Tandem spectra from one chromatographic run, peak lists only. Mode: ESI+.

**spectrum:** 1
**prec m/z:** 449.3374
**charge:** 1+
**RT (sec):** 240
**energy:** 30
mass/charge;rel. int.
59.0612;100
210.1206;12
209.1179;10
408.9000;7
319.3045;7
141.0065;7
135.0801;7
67.0299;6
316.1276;6
//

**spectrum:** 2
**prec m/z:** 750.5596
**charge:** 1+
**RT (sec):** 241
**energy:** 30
mass/charge;rel. int.
88.1127;100
92.1041;34
510.4565;26
458.4196;24
435.1617;22
737.6838;20
107.8574;20
215.7807;20
74.1075;19
//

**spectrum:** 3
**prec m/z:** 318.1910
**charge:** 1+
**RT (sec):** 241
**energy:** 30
mass/charge;rel. int.
68.4366;100
71.8644;93
55.2166;90
78.9165;88
65.9273;80
77.4184;76
51.7070;75
//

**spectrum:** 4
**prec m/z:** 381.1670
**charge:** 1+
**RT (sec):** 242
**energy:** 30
mass/charge;rel. int.
381.1659;100
289.0770;58
210.2331;54
303.1617;50
116.0353;49
92.1019;47
83.9430;38
//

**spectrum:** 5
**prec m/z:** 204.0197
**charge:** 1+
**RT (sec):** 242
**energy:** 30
mass/charge;rel. int.
187.9764;100
92.1031;85
134.9608;48
101.9238;44
180.0531;43
56.0834;35
//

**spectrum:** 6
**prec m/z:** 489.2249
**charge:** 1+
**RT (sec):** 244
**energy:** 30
mass/charge;rel. int.
489.2230;100
92.1042;97
59.0612;68
257.9170;30
92.1194;27
63.9688;26
//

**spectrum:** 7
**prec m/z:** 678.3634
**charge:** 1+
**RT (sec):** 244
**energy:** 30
mass/charge;rel. int.
92.1049;100
92.0996;62
135.0801;52
619.2271;52
531.8929;47
658.0120;45
//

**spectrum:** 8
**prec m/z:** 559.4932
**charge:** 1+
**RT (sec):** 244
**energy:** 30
mass/charge;rel. int.
171.0135;100
475.3977;83
92.1035;83
381.1711;45
214.1084;44
123.9427;40
204.0230;37
//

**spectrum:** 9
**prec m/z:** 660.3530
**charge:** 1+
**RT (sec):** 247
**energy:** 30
mass/charge;rel. int.
135.0804;100
174.1661;23
79.0641;22
55.9341;21
92.1025;21
//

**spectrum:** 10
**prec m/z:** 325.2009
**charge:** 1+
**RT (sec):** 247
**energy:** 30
mass/charge;rel. int.
284.2945;100
251.0589;13
260.7801;12
247.7986;11
163.8533;10
//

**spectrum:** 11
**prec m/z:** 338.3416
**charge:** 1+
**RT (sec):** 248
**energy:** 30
mass/charge;rel. int.
338.3408;100
256.2632;37
83.0861;35
97.1015;27
92.1043;26
69.0708;25
121.1017;17
149.1334;17
57.0707;15
111.1169;14
114.0915;13
153.9898;13
//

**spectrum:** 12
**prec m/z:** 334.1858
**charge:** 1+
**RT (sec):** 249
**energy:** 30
mass/charge;rel. int.
118.7382;100
84.2005;100
92.7376;100
76.4484;98
55.8113;87
52.7964;87
57.7146;75
56.5294;74
//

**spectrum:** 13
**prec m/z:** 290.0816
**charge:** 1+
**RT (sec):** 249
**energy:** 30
mass/charge;rel. int.
205.9875;100
187.9769;25
246.0189;17
248.0344;7
169.0859;6
169.9664;5
163.9771;4
92.1019;4
145.9664;4
227.1270;3
127.9564;2
139.1116;2
167.1065;2
228.0088;2
//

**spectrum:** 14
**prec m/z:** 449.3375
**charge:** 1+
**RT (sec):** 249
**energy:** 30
mass/charge;rel. int.
59.0612;100
92.1028;12
210.1205;10
135.0806;8
//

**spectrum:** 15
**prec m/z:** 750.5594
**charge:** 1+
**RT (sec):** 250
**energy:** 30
mass/charge;rel. int.
88.1127;100
92.1021;25
499.3089;25
531.0117;21
148.1402;20
160.8936;20
106.1230;18
53.9879;17
170.0066;17
53.9851;14
68.8876;14
//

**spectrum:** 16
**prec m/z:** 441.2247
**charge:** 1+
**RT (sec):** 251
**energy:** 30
mass/charge;rel. int.
441.2227;100
415.9094;29
92.1039;26
201.9678;23
336.7079;22
242.0330;22
273.7759;21
59.0613;20
//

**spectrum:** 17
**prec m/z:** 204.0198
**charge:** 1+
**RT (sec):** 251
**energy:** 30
mass/charge;rel. int.
187.9777;100
95.0195;37
172.0388;36
92.1043;35
71.0332;27
//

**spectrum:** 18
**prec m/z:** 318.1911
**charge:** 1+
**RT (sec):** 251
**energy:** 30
mass/charge;rel. int.
89.5034;100
92.6583;97
73.4192;91
199.8000;87
168.8221;87
170.7742;85
98.6111;83
90.6988;76
51.2986;76
//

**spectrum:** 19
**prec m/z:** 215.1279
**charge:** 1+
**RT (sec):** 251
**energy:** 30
mass/charge;rel. int.
123.0805;100
126.9155;71
67.3815;54
//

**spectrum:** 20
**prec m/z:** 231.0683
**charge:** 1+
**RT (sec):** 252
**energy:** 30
mass/charge;rel. int.
146.9747;100
129.0538;82
206.1304;81
117.9654;61
115.8556;58
//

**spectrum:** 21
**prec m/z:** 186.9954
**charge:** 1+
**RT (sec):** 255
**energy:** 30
mass/charge;rel. int.
104.9927;100
163.9770;60
145.9665;51
92.1030;30
127.0752;15
130.0739;15
65.9179;14
//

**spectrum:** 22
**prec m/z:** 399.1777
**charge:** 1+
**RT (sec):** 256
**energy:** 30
mass/charge;rel. int.
399.1761;100
111.0446;10
59.0610;10
62.9580;9
53.9227;9
//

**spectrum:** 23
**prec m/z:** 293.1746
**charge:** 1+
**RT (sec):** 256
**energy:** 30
mass/charge;rel. int.
293.1733;100
237.1119;33
135.0800;20
101.0599;18
117.9420;16
107.0106;16
57.0705;16
//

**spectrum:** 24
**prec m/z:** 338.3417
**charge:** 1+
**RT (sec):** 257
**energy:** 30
mass/charge;rel. int.
338.3406;100
256.2632;56
83.0861;55
97.1014;48
69.0706;32
92.1041;30
95.0860;24
85.1015;20
100.0763;18
121.1019;17
57.0707;16
71.0860;16
98.9067;16
81.0707;14
//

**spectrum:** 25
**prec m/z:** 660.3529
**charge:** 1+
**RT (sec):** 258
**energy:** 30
mass/charge;rel. int.
135.0804;100
209.1181;39
429.7829;34
282.3531;33
234.2406;33
173.0970;31
438.7480;29
495.3099;28
580.3650;27
307.2611;25
117.0881;22
//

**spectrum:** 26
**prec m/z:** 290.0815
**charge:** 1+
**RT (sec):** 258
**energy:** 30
mass/charge;rel. int.
205.9876;100
187.9768;24
246.0186;11
248.0349;7
169.0860;6
169.9667;5
92.1029;4
145.9668;4
163.9768;2
//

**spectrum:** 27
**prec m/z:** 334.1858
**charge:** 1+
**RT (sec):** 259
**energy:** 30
mass/charge;rel. int.
92.1015;100
104.0469;70
102.8991;69
115.0764;68
73.0606;65
161.1308;62
//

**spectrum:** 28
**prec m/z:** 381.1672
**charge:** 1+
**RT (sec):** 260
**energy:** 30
mass/charge;rel. int.
381.1660;100
92.1055;39
72.9457;36
283.7225;36
52.9129;34
//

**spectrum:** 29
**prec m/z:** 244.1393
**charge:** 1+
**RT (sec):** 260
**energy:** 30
mass/charge;rel. int.
119.0191;100
161.0658;91
179.0762;45
142.0350;40
101.0090;26
160.0453;21
137.0287;19
92.1041;15
165.0041;12
195.0723;11
124.0251;9
73.9880;9
127.1636;8
//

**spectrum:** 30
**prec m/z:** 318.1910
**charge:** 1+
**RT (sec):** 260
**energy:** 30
mass/charge;rel. int.
124.3983;100
166.0501;97
64.0943;88
179.9231;85
68.7668;76
51.2936;68
//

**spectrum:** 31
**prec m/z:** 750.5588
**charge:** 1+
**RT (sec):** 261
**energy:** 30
mass/charge;rel. int.
88.1125;100
740.3162;23
413.3480;22
283.8070;22
532.8573;21
92.1034;20
215.9794;18
231.2513;18
54.0625;16
//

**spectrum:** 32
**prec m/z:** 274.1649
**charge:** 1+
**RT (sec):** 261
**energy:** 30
mass/charge;rel. int.
107.5988;100
199.3503;99
221.1178;99
103.3219;92
57.9357;82
//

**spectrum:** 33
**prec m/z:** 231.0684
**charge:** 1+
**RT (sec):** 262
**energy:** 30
mass/charge;rel. int.
171.0654;100
125.0960;71
98.9079;69
89.0617;65
62.8855;56
//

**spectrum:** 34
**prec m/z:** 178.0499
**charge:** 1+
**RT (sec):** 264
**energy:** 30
mass/charge;rel. int.
153.9671;100
92.1028;86
62.9970;38
55.8987;31
//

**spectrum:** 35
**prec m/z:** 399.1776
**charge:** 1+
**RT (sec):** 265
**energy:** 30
mass/charge;rel. int.
399.1762;100
59.0612;28
92.1019;22
57.0708;15
54.9549;15
101.0599;13
//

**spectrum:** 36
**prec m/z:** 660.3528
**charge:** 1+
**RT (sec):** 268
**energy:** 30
mass/charge;rel. int.
135.0802;100
92.1044;60
644.1995;27
640.7672;27
59.0361;24
//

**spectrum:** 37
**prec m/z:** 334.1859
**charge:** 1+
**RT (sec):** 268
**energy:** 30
mass/charge;rel. int.
113.3417;100
227.6127;92
92.1008;90
60.5904;88
85.5021;81
61.6822;81
65.1228;68
//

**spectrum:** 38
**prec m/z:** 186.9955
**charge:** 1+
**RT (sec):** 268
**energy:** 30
mass/charge;rel. int.
104.9926;100
163.9771;47
145.9666;35
98.9844;25
109.0653;23
185.1157;20
111.0450;19
85.0502;14
//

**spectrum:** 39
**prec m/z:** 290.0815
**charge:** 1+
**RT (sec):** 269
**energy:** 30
mass/charge;rel. int.
205.9875;100
187.9769;23
246.0189;12
248.0349;7
169.0858;6
145.9667;3
169.9668;3
163.9772;2
127.0754;2
172.9897;2
167.1069;2
//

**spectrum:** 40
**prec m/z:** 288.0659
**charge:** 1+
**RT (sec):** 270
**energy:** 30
mass/charge;rel. int.
205.9881;100
203.9929;42
187.9771;39
246.0187;15
99.0313;12
155.0744;12
122.8602;11
154.0117;10
//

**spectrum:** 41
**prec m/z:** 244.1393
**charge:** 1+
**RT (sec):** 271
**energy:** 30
mass/charge;rel. int.
119.0192;100
161.0657;99
142.0351;56
179.0765;42
101.0087;26
92.1012;23
137.0294;22
124.0244;15
160.0452;13
101.9502;11
92.1065;11
179.9570;11
184.0810;8
119.8828;8
62.9476;7
//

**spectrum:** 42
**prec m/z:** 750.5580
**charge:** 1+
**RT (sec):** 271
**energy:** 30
mass/charge;rel. int.
88.1128;100
92.1025;35
326.7842;22
60.0454;19
68.9928;19
//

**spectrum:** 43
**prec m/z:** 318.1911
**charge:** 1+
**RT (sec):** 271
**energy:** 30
mass/charge;rel. int.
313.7477;100
282.7310;100
234.2865;94
256.1180;87
282.7634;86
50.0579;75
83.0465;74
53.0174;73
58.9287;73
//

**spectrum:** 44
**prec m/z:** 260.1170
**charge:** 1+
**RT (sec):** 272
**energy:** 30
mass/charge;rel. int.
176.9827;100
98.9757;93
116.9860;57
158.9724;56
114.9828;23
177.0435;19
158.0127;17
153.9671;15
135.9567;15
134.9966;14
195.9909;12
140.0015;11
135.0327;8
219.0293;7
132.9934;6
114.9733;6
92.1026;5
//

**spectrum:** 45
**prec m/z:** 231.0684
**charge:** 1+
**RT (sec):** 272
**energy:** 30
mass/charge;rel. int.
92.1022;100
171.0647;66
164.6258;36
62.3417;35
69.2914;35
106.7331;34
201.3454;33
146.3520;31
//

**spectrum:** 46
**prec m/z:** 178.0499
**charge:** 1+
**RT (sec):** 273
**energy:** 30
mass/charge;rel. int.
153.9668;100
92.1047;76
135.9568;62
131.8962;56
99.9354;46
//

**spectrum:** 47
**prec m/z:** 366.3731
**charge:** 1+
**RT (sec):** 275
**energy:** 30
mass/charge;rel. int.
92.1046;100
284.2946;97
366.3712;87
216.8305;77
316.2096;76
332.9489;61
159.9253;57
173.9527;53
71.0333;53
//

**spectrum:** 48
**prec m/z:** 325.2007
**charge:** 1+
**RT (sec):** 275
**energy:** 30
mass/charge;rel. int.
284.2940;100
282.8310;18
71.0241;15
66.0694;14
//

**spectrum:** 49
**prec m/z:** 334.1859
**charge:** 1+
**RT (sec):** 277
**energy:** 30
mass/charge;rel. int.
92.1020;100
305.6588;39
126.0115;32
51.3668;29
51.3275;27
//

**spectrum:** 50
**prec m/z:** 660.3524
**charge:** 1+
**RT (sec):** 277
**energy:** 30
mass/charge;rel. int.
135.0804;100
92.1014;44
191.1064;27
153.9995;26
216.2721;25
//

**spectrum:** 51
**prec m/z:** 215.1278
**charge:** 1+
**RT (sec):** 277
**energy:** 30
mass/charge;rel. int.
83.0861;100
215.1255;90
123.0802;85
98.8539;78
95.0862;74
149.8435;71
187.9574;67
52.9924;61
//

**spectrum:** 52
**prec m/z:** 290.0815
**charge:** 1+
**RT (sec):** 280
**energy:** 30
mass/charge;rel. int.
205.9875;100
187.9770;21
246.0191;10
248.0344;10
169.0858;6
145.9662;4
169.9668;3
172.9902;2
163.9768;2
//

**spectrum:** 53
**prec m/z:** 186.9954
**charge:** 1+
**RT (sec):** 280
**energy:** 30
mass/charge;rel. int.
145.9662;100
104.9928;99
163.9772;90
127.0750;52
92.1049;47
98.9847;47
123.0810;40
81.0704;39
54.9977;26
//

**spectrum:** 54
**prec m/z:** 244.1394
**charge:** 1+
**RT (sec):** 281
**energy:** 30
mass/charge;rel. int.
119.0191;100
161.0658;81
142.0348;64
179.0760;46
137.0294;27
101.0091;25
160.0453;20
101.9505;17
92.1045;11
124.0240;9
71.1043;8
//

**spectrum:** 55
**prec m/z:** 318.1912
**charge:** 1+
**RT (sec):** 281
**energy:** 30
mass/charge;rel. int.
92.1021;100
258.2692;99
99.0447;84
147.0381;75
286.7649;71
//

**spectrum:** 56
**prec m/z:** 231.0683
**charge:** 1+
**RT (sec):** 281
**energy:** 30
mass/charge;rel. int.
146.9741;100
92.1024;91
206.9884;52
171.0649;51
52.0727;43
//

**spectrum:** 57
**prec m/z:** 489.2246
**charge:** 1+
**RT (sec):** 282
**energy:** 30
mass/charge;rel. int.
92.1041;100
489.2232;94
59.0613;46
258.9538;43
286.9588;35
225.2674;34
136.9279;33
//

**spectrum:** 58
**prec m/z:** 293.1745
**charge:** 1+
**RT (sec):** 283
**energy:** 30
mass/charge;rel. int.
293.1734;100
237.1112;49
209.1181;24
149.0241;21
108.0887;18
//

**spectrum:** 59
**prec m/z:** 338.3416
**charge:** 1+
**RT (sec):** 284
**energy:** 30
mass/charge;rel. int.
338.3392;100
256.2632;81
92.1016;46
69.0707;41
83.0862;37
97.1015;32
57.0707;27
109.1013;25
163.7979;22
273.7418;22
//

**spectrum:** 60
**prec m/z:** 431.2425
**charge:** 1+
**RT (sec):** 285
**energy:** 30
mass/charge;rel. int.
135.0802;100
209.1176;66
161.0964;29
191.1063;19
92.1052;16
92.1003;15
423.1513;15
59.0611;15
369.4531;13
408.2706;12
51.9959;10
//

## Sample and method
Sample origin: Homo sapiens
Instrument: Thermo Q Exactive Orbitrap
Study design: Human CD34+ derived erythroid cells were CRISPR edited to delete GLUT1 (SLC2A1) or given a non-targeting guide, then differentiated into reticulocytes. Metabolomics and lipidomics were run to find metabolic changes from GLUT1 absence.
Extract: MeOH:MeCN:H2O (5:3:2)
Method: lipidomics, positive mode
Material: cultured CD34+-derived reticulocytes
Study: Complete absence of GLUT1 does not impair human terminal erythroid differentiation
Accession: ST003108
